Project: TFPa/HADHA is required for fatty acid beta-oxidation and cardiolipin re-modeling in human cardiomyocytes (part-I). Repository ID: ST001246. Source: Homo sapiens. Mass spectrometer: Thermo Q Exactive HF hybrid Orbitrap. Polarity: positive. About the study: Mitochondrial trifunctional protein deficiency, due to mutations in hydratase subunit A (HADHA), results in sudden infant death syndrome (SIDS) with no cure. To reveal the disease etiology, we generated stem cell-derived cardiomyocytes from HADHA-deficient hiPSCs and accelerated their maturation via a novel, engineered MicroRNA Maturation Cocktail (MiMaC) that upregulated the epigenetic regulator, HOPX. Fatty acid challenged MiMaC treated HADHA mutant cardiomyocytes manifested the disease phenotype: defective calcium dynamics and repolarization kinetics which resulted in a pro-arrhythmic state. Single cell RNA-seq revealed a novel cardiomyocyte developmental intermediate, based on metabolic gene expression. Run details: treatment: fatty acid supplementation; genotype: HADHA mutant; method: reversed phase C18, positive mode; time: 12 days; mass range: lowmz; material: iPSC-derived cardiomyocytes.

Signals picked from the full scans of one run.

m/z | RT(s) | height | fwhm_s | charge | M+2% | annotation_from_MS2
776.580 | 285 | 3.1e7 | 3 | 1 | 12 |
836.544 | 285 | 1.6e7 | 2 | 1 | - | PS 40:6, C46H78NO10P [M+H]+
812.543 | 285 | 9.9e6 | 4 | 1 | 19 |
391.284 | 285 | 5.9e6 | 9 | 1 | - |
722.512 | 285 | 4.9e6 | 2 | 1 | 12 |
764.522 | 285 | 4.4e6 | 4 | 1 | 14 |
792.589 | 285 | 3.4e6 | 3 | 1 | - |
744.554 | 285 | 3.2e6 | 4 | 1 | - |
832.585 | 286 | 4.2e7 | 2 | 1 | 17 | C48H82NO8P [M+H]+
754.536 | 286 | 5.6e6 | 3 | 1 | - |
858.600 | 286 | 2.7e7 | 4 | 1 | 18 | C50H84NO8P [M+H]+
909.547 | 286 | 3.4e6 | 2 | 1 | - |
183.140 | 288 | 4.1e6 | 10 | - | - |
183.386 | 288 | 2.8e6 | 10 | - | - |
732.554 | 288 | 6.2e8 | 10 | 1 | 11 |
627.534 | 288 | 7.1e7 | 3 | 1 | 11 | C41H71O4+
887.564 | 288 | 2.9e7 | 3 | 1 | 15 |
183.135 | 288 | 6.2e6 | 10 | - | - |
603.534 | 288 | 5.4e6 | 4 | 1 | 9 | C39H71O4+
750.564 | 288 | 3.7e6 | 3 | 1 | - |
904.590 | 289 | 6.9e7 | 4 | 1 | 17 |
880.592 | 289 | 3.9e6 | 5 | 1 | 21 | PI 36:2, C45H83O13P [M+NH4]+
782.569 | 290 | 1.5e9 | 3 | 1 | 13 |
705.590 | 290 | 1.0e8 | 3 | 1 | 11 | C39H82N2O6P+
195.639 | 290 | 1.5e7 | 3 | 2 | - |
762.528 | 290 | 1.4e7 | 5 | 1 | 39 | PS 34:1, C40H76NO10P [M+H]+
195.644 | 290 | 9.8e6 | 3 | 2 | - |
195.889 | 290 | 7.4e6 | 3 | - | - |
195.895 | 290 | 4.7e6 | 3 | - | - |
804.552 | 290 | 4.3e6 | 4 | 1 | - |
735.563 | 291 | 1.3e7 | 10 | - | - |
732.477 | 291 | 3.5e6 | 9 | 1 | - |
748.526 | 292 | 3.6e6 | 6 | - | - | C43H74NO7P [M+H]+
141.000 | 292 | 3.0e6 | 5 | - | - |
812.543 | 294 | 2.3e7 | 5 | 1 | 13 |
788.543 | 294 | 1.3e7 | 8 | 1 | - | PS 36:2, C42H78NO10P [M+H]+
700.572 | 294 | 7.1e6 | 3 | 1 | 12 | HexCer 34:1;O2, C40H77NO8 [M+H]+
577.518 | 294 | 4.3e6 | 3 | 1 | - |
776.581 | 294 | 3.6e6 | 4 | 1 | - |
766.562 | 294 | 3.1e6 | 3 | 1 | - |
